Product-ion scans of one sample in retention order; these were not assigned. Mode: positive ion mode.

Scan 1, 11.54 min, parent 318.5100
S [> 40 %]: 111.139 301.222
M [10–40 %]: 81.101 99.131 108.129 121.121 157.130 232.034 235.843 252.833 258.056 261.152 286.706 300.332
W [≤ 10 %]: 177.190 204.239 262.238 290.263 298.843

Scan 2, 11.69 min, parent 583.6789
S [> 40 %]: 524.786 525.676
M [10–40 %]: 219.207 455.200 485.204 493.527 495.304 498.065 509.288 523.306 539.250 547.223 551.353 565.384 566.358
W [≤ 10 %]: 349.266 366.325 425.369 445.448 453.214 469.307 483.300 499.064 505.324 520.604 548.131 553.277 564.685

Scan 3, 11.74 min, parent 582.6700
S [> 40 %]: 523.271 524.733 564.491 565.460
M [10–40 %]: 255.983 455.238 467.084 497.319 508.290 509.297 522.257 546.982 563.535
W [≤ 10 %]: 283.284 395.284 397.214 421.434 436.779 451.508 492.360 498.126 505.290 519.398 521.113 525.669 526.317 538.289 545.274

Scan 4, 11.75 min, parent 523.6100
S [> 40 %]: 224.149 491.574
M [10–40 %]: 205.139 206.141 223.161 462.654 490.676 504.653 505.594
W [≤ 10 %]: 163.161 164.148 204.086 207.134 503.616

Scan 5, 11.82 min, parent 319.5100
S [> 40 %]: 301.304
M [10–40 %]: 109.107 123.136 137.142
W [≤ 10 %]: 97.113 121.099 133.144 135.111 149.157 151.160 165.192 175.178 177.221 179.189 189.207 191.187 203.201 205.193 217.270 219.254 221.257 231.140 235.244 249.236 263.263 302.090

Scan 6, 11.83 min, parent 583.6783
S [> 40 %]: 525.605 567.365
M [10–40 %]: 229.272 257.945 311.317 358.291 524.387 526.541 566.117
W [≤ 10 %]: 219.123 220.179 313.281 325.210 357.168 371.353 453.100 489.450 496.310 497.316 499.104 500.190 507.426 521.384 539.294 541.241 548.476 552.300 576.393

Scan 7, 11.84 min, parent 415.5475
S [> 40 %]: 115.076

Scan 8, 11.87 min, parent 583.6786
S [> 40 %]: 229.190 256.087 258.071 358.430 434.384 493.574 495.308 523.255 524.468 525.362 551.429 565.391 567.444
M [10–40 %]: 311.302 365.334 371.024 397.309 423.332 425.020 453.416 487.441 496.379 498.953 525.990 526.603 548.052 557.274 566.627

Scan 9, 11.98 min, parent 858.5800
S [> 40 %]: 798.229 800.424 802.491
M [10–40 %]: 310.674 478.981 514.160 523.032 567.173 616.021 628.441 659.134 704.046 708.858 732.386 757.228 773.100 774.064 776.680 782.526 796.000 799.190 801.770 814.053 814.937 830.371 840.135
W [≤ 10 %]: 446.178 693.599

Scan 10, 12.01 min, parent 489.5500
S [> 40 %]: 123.056 163.117 205.106 206.112 223.139
M [10–40 %]: 162.111 189.074 429.379
W [≤ 10 %]: 133.085 134.091 136.106 163.095 164.101 170.057 190.106 191.112 192.096 204.100 222.132 428.373 470.384 471.392 489.549

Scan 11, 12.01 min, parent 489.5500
S [> 40 %]: 223.143 457.384
M [10–40 %]: 123.062 189.087 205.139 206.111 429.389 456.442 470.388 471.402
W [≤ 10 %]: 163.122 170.101 204.167 222.175 428.381 458.048

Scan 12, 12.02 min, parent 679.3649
S [> 40 %]: 661.394 662.532
M [10–40 %]: 594.361 619.315 621.419 635.289
W [≤ 10 %]: 359.105 393.231 449.310 459.111 463.399 493.354 507.418 527.379 529.348 549.138 559.131 567.350 589.384 593.164 601.307 604.738 605.365 617.325 620.681 643.323 645.444 649.282

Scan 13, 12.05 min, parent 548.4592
S [> 40 %]: 490.324 513.408 530.467 531.441
M [10–40 %]: 309.376 397.827 400.436 418.326 445.309 463.249 471.527 487.045 488.090 489.360 504.460 507.415 540.020
W [≤ 10 %]: 245.028 345.198 351.406 364.122 407.084 460.442 461.392 464.207 491.168 495.286 521.897

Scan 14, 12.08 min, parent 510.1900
S [> 40 %]: 237.080 239.077
M [10–40 %]: 238.081 510.192
W [≤ 10 %]: 223.052 224.056 313.096 454.127 461.139

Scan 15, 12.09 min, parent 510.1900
S [> 40 %]: 461.046
M [10–40 %]: 237.062 239.067
W [≤ 10 %]: 238.090 454.142

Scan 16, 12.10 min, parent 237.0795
S [> 40 %]: 219.179 237.076
M [10–40 %]: 179.119
W [≤ 10 %]: 105.144 107.081 119.103 122.950 135.039 138.136 152.061 155.184 171.146 180.231 181.184 191.180 201.173 205.163 209.230 220.157

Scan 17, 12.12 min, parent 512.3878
S [> 40 %]: 463.080
M [10–40 %]: 239.067 495.366
W [≤ 10 %]: 237.055 238.072 240.095 241.154 461.226 463.749 494.341

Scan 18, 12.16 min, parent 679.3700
S [> 40 %]: 661.228 662.491 679.366
M [10–40 %]: 577.383 594.211 618.716 619.591 635.220
W [≤ 10 %]: 384.313 396.161 398.303 439.100 493.236 559.370 565.451 581.282 587.296 591.351 595.113 596.877 603.448 605.449 607.257 621.289 640.677 643.353 647.264 664.124

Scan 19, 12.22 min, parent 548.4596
S [> 40 %]: 488.207 530.268 531.367
M [10–40 %]: 418.476 449.526 460.464 463.157 464.062 474.288 485.194 489.234 490.354 491.140 505.200 513.365 539.748
W [≤ 10 %]: 254.847 363.330 387.207 419.322 461.250 462.048 473.199 475.341 492.264 504.317 507.079 516.482

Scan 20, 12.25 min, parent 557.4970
S [> 40 %]: 257.022 557.497
W [≤ 10 %]: 258.026

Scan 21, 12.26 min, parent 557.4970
S [> 40 %]: 557.501
W [≤ 10 %]: 256.997 501.276

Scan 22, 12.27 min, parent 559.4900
S [> 40 %]: 259.019 559.495
M [10–40 %]: 257.022 258.026
W [≤ 10 %]: 260.023

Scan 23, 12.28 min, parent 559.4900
S [> 40 %]: 258.990
M [10–40 %]: 541.426 542.372

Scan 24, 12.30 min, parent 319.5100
S [> 40 %]: 301.294
M [10–40 %]: 95.074 109.121 123.112
W [≤ 10 %]: 81.105 97.100 111.113 121.098 133.103 135.027 137.122 147.193 149.162 151.184 161.134 163.168 175.181 177.225 189.193 191.175 205.157 207.221 219.195 221.247 235.270 249.115 263.185 302.178

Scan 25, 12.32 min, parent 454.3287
S [> 40 %]: 123.056 311.295
M [10–40 %]: 188.067
W [≤ 10 %]: 170.057

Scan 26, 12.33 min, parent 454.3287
S [> 40 %]: 311.337
M [10–40 %]: 123.056 188.050
W [≤ 10 %]: 170.043

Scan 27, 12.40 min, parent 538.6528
S [> 40 %]: 480.365 520.296 521.251
M [10–40 %]: 255.986 272.020 281.279 452.755 453.935 456.291 478.459 479.317 481.187 503.215 505.225 506.298
W [≤ 10 %]: 255.052 310.289 351.289 353.146 380.220 477.566 489.531 492.463 497.304 502.034 506.964 508.367 521.961

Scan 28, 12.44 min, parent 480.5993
S [> 40 %]: 122.097
M [10–40 %]: 123.103 180.125
W [≤ 10 %]: 105.070

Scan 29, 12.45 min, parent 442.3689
S [> 40 %]: 313.190 369.209 382.316 425.332
M [10–40 %]: 311.260 312.282 357.209 366.901 368.207 383.310 384.294 385.211 406.242 424.311
W [≤ 10 %]: 219.194 237.119 257.271 283.062 284.155 298.361 309.285 330.312 354.211 358.048 396.448 401.055 407.141 413.476

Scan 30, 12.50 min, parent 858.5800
S [> 40 %]: 773.149 798.384 800.609 840.363 841.399
M [10–40 %]: 314.345 412.331 484.196 521.348 541.003 554.323 574.748 603.321 638.463 640.338 687.305 708.555 730.897 742.538 773.990 776.209 795.284 799.337 802.704 814.471 822.497 826.426 842.830

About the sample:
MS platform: LTQ Velos ETD
This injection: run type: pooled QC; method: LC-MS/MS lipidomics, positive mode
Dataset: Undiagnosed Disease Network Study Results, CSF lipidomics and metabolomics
